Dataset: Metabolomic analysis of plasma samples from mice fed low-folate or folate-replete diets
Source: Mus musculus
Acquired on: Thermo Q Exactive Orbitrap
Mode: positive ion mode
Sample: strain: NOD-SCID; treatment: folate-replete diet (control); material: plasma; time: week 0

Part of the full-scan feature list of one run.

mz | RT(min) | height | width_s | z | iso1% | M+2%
252.049 | 17.33 | 2.0e5 | 104 | - | - | -
251.054 | 17.33 | 1.8e5 | 105 | - | - | -
139.050 | 17.33 | 9.8e4 | 166 | - | - | -
133.086 | 17.33 | 9.8e4 | 84 | - | - | -
195.123 | 17.33 | 8.6e4 | 36 | - | - | -
277.199 | 17.33 | 8.5e4 | 41 | - | - | -
136.950 | 17.33 | 8.3e4 | 94 | - | - | -
116.115 | 17.33 | 8.2e4 | 7 | - | - | -
208.154 | 17.33 | 7.6e4 | 19 | - | - | -
438.841 | 17.35 | 9.6e4 | 40 | - | - | -
149.060 | 17.37 | 1.2e5 | 207 | - | - | -
233.915 | 17.41 | 1.1e5 | 127 | - | - | -
266.915 | 17.41 | 8.6e4 | 22 | - | - | -
212.177 | 17.43 | 1.2e5 | 54 | - | - | -
74.060 | 17.43 | 1.1e5 | 192 | - | - | -
130.159 | 17.43 | 1.1e5 | 140 | - | - | -
125.107 | 17.45 | 9.2e4 | 108 | - | - | -
445.164 | 17.49 | 2.4e5 | 87 | - | - | -
115.095 | 17.49 | 8.5e4 | 24 | - | - | -
143.040 | 17.51 | 1.9e5 | 145 | - | - | -
212.081 | 17.51 | 8.4e4 | 19 | - | - | -
165.088 | 17.53 | 7.3e4 | 10 | - | - | -
151.097 | 17.55 | 7.5e4 | 30 | - | - | -
208.155 | 17.57 | 7.8e4 | 16 | - | - | -
112.087 | 17.59 | 5.1e5 | 151 | - | - | -
236.073 | 17.59 | 3.1e5 | 161 | - | - | -
162.929 | 17.61 | 1.3e5 | 134 | - | - | -
202.922 | 17.63 | 2.8e5 | 36 | - | - | -
212.087 | 17.63 | 2.1e5 | 13 | - | - | -
186.944 | 17.63 | 1.9e5 | 60 | - | - | -
296.926 | 17.63 | 1.4e5 | 15 | - | - | -
226.937 | 17.63 | 1.3e5 | 25 | - | - | -
202.934 | 17.63 | 1.1e5 | 11 | - | - | -
175.090 | 17.63 | 7.8e4 | 28 | - | - | -
249.185 | 17.63 | 7.3e4 | 17 | - | - | -
144.927 | 17.65 | 6.3e5 | 45 | - | - | -
164.930 | 17.65 | 1.3e5 | 97 | - | - | -
186.912 | 17.65 | 1.1e5 | 12 | - | - | -
266.914 | 17.65 | 9.6e4 | 7 | - | - | -
268.893 | 17.67 | 1.7e5 | 17 | - | - | -
